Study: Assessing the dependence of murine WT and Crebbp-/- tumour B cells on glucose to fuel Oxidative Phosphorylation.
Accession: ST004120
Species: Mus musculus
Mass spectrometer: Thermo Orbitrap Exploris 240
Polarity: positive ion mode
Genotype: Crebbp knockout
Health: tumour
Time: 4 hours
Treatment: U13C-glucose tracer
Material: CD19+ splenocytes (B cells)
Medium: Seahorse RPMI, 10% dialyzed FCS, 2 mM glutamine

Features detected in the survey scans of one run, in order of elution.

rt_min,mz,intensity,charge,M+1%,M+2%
8.87,631.136,6.5e4,-,-,-
8.88,291.069,1.7e5,-,-,-
8.88,275.091,1.6e5,-,-,-
8.88,746.049,8.0e4,-,-,-
8.88,747.949,4.8e4,-,-,-
8.90,784.946,2.1e5,-,-,-
8.90,96.957,8.0e4,-,-,-
8.90,239.149,5.4e4,-,-,-
8.90,616.116,5.2e4,-,-,-
8.91,400.148,2.4e5,-,-,-
8.91,241.049,8.4e4,-,-,-
8.91,263.013,6.3e4,-,-,-
8.91,299.160,5.3e4,-,-,-
8.93,97.991,2.9e5,-,-,-
8.93,406.202,1.2e5,-,-,-
8.93,216.066,8.3e4,-,-,-
8.93,828.777,7.9e4,-,-,-
8.93,261.160,6.0e4,-,-,-
8.93,828.332,5.4e4,-,-,-
8.93,124.041,5.0e4,-,-,-
8.93,316.285,4.9e4,-,-,-
8.94,139.018,1.9e5,-,-,-
8.94,710.333,1.6e5,-,-,-
8.94,845.440,1.3e5,-,-,-
8.94,828.553,1.0e5,-,-,-
8.94,235.112,8.2e4,-,-,-
8.94,162.929,7.4e4,-,-,-
8.94,242.135,5.1e4,-,-,-
8.96,236.115,7.0e5,-,-,-
8.96,238.122,2.8e5,-,-,-
8.96,639.125,1.8e5,-,-,-
8.96,746.000,1.4e5,-,-,-
8.96,448.207,7.5e4,-,-,-
8.96,506.014,5.6e4,-,-,-
8.97,433.054,8.7e5,1,28,11
8.97,450.019,3.8e5,-,-,-
8.97,237.118,2.1e5,-,-,-
8.97,455.036,1.8e5,1,28,-
8.97,472.001,1.0e5,-,-,-
8.97,432.050,8.9e4,-,-,-
8.97,661.109,7.0e4,-,-,-
8.99,486.281,9.0e4,-,-,-
8.99,644.142,8.8e4,-,-,-
8.99,227.200,5.3e4,-,-,-
9.01,450.213,5.4e5,1,33,15
9.01,447.203,2.2e5,-,-,-
9.01,357.123,1.5e5,-,-,-
9.01,234.109,1.4e5,-,-,-
9.01,710.189,1.2e5,3,94,-
9.01,877.232,1.0e5,-,-,-
9.01,828.609,9.0e4,-,-,-
9.01,491.033,7.0e4,-,-,-
9.01,383.205,5.5e4,-,-,-
9.01,76.076,5.3e4,-,-,-
9.01,302.139,4.8e4,-,-,-
9.02,569.056,3.0e5,-,-,-
9.02,710.428,1.4e5,-,-,-
9.02,449.210,8.5e4,-,-,-
9.02,785.104,7.5e4,-,-,-
9.02,591.038,7.2e4,-,-,-
9.02,375.084,7.0e4,-,-,-
9.02,244.118,6.8e4,-,-,-
9.02,397.078,6.6e4,-,-,-
9.02,403.158,4.9e4,-,-,-
9.04,136.062,2.0e5,-,-,-
9.04,574.073,1.4e5,-,-,-
9.04,262.103,8.0e4,-,-,-
9.04,715.092,7.9e4,-,-,-
9.04,315.301,7.5e4,-,-,-
9.04,176.126,6.5e4,-,-,-
9.04,182.190,5.6e4,-,-,-
9.05,221.000,2.1e5,-,-,-
9.05,678.182,2.1e5,-,-,-
9.05,320.993,1.6e5,-,-,-
9.05,710.476,1.6e5,-,-,-
9.05,828.665,1.5e5,-,-,-
9.05,364.994,1.4e5,-,-,-
9.05,710.075,1.3e5,-,-,-
9.05,262.026,6.5e4,-,-,-
9.05,483.994,6.2e4,-,-,-
9.05,143.082,6.0e4,-,-,-
9.05,380.174,6.0e4,-,-,-
9.07,494.133,3.4e5,-,-,-
9.07,327.009,2.4e5,-,-,-
9.07,587.066,1.5e5,-,-,-
9.07,431.092,1.3e5,-,-,-
9.07,532.081,6.5e4,-,-,-
9.07,97.040,6.2e4,-,-,-
9.07,213.148,5.8e4,-,-,-
9.07,730.049,5.4e4,-,-,-
9.07,362.019,5.1e4,-,-,-
9.07,246.049,5.0e4,-,-,-
9.07,255.196,4.9e4,-,-,-
9.08,424.065,9.9e5,1,7,-
9.08,565.084,4.1e5,-,-,-
9.08,446.047,3.7e5,-,-,-
9.08,220.004,2.5e5,-,-,-
9.08,466.021,2.2e5,-,-,-
9.08,745.798,2.1e5,-,-,-
9.08,446.034,1.7e5,-,-,-
9.08,635.153,1.6e5,-,-,-
9.08,706.103,1.4e5,-,-,-
9.08,607.040,1.2e5,-,-,-
9.08,587.053,1.1e5,-,-,-
9.08,468.029,9.6e4,-,-,-
9.08,325.092,9.5e4,-,-,-
9.08,564.202,8.2e4,-,-,-
9.08,468.017,7.0e4,-,-,-
9.08,241.216,5.5e4,-,-,-
9.08,776.172,5.5e4,-,-,-
9.08,119.090,5.2e4,-,-,-
9.10,305.027,7.7e5,-,-,-
9.10,343.012,3.4e5,-,-,-
9.10,375.096,3.1e5,-,-,-
9.10,205.022,2.1e5,-,-,-
9.10,462.012,1.6e5,-,-,-
9.10,516.115,1.5e5,-,-,-
9.10,305.015,1.2e5,-,-,-
9.10,610.233,8.5e4,-,-,-
9.10,175.119,8.1e4,-,-,-
9.10,183.102,6.0e4,-,-,-
9.10,554.100,5.1e4,-,-,-
9.10,323.175,5.0e4,-,-,-
9.12,164.008,6.8e5,-,-,-
9.12,656.253,2.5e5,1,29,-
9.12,678.136,1.9e5,-,-,-
9.12,710.572,1.7e5,-,-,-
9.12,342.975,1.2e5,-,-,-
9.12,488.003,1.1e5,-,-,-
9.12,828.720,1.1e5,-,-,-
9.12,355.110,1.1e5,-,-,-
9.12,120.966,7.1e4,-,-,-
9.12,346.041,5.5e4,-,-,-
9.12,579.278,5.0e4,-,-,-
9.13,185.990,2.4e5,-,-,-
9.13,745.849,2.2e5,-,-,-
9.13,326.997,9.2e4,-,-,-
9.13,391.061,8.5e4,-,-,-
9.13,260.992,6.5e4,-,-,-
9.13,227.139,4.7e4,-,-,-
9.15,241.986,8.5e4,-,-,-
9.15,165.147,5.4e4,-,-,-
9.16,745.599,1.1e5,2,99,-
9.16,564.175,9.0e4,-,-,-
9.16,828.776,8.2e4,-,-,-
9.16,845.564,8.0e4,-,-,-
9.16,261.160,5.4e4,-,-,-
9.16,208.133,5.3e4,-,-,-
9.16,299.160,5.3e4,-,-,-
9.18,559.158,2.1e5,-,-,-
9.18,845.314,1.3e5,-,-,-
9.18,422.979,1.2e5,-,-,-
9.18,845.625,1.0e5,-,-,-
9.18,283.967,9.5e4,-,-,-
9.18,309.095,7.0e4,-,-,-
9.18,289.140,6.2e4,-,-,-
9.18,163.075,5.9e4,-,-,-
9.18,269.247,5.8e4,-,-,-
9.18,108.081,5.0e4,-,-,-
9.19,639.125,1.6e5,-,-,-
9.19,299.970,1.5e5,-,-,-
9.19,401.918,1.5e5,-,-,-
9.19,745.749,1.1e5,-,-,-
9.19,473.073,7.7e4,-,-,-
9.19,644.142,7.2e4,-,-,-
9.19,269.211,6.7e4,-,-,-
9.19,881.803,6.3e4,-,-,-
9.21,784.999,1.3e5,-,-,-
9.21,473.904,9.3e4,-,-,-
9.21,261.985,7.0e4,-,-,-
9.21,112.076,5.1e4,-,-,-
9.22,379.936,2.2e5,-,-,-
9.22,457.927,1.3e5,-,-,-
9.22,785.157,1.3e5,-,-,-
9.22,502.945,1.0e5,-,-,-
9.22,557.880,6.4e4,-,-,-
9.22,571.881,6.1e4,-,-,-
9.22,232.112,4.7e4,-,-,-
9.24,481.885,1.7e5,-,-,-
9.24,678.090,1.6e5,-,-,-
9.24,828.553,1.3e5,-,-,-
9.24,678.045,7.9e4,-,-,-
9.24,599.836,6.6e4,-,-,-
9.24,787.420,5.8e4,-,-,-
9.25,459.903,5.2e5,-,-,-
9.25,678.182,1.5e5,-,-,-
9.25,746.050,6.2e4,-,-,-
9.27,882.026,7.6e4,-,-,-
9.29,353.921,1.9e5,-,-,-
9.29,392.915,7.6e4,-,-,-
9.29,116.011,7.2e4,-,-,-
9.29,454.817,5.7e4,-,-,-
9.29,710.715,5.3e4,-,-,-
9.29,538.162,5.0e4,-,-,-
9.29,409.941,4.7e4,-,-,-
9.30,433.887,5.1e5,-,-,-
9.30,528.839,2.3e5,-,-,-
9.30,531.864,1.8e5,-,-,-
9.30,514.838,1.8e5,-,-,-
9.30,196.961,1.1e5,-,-,-
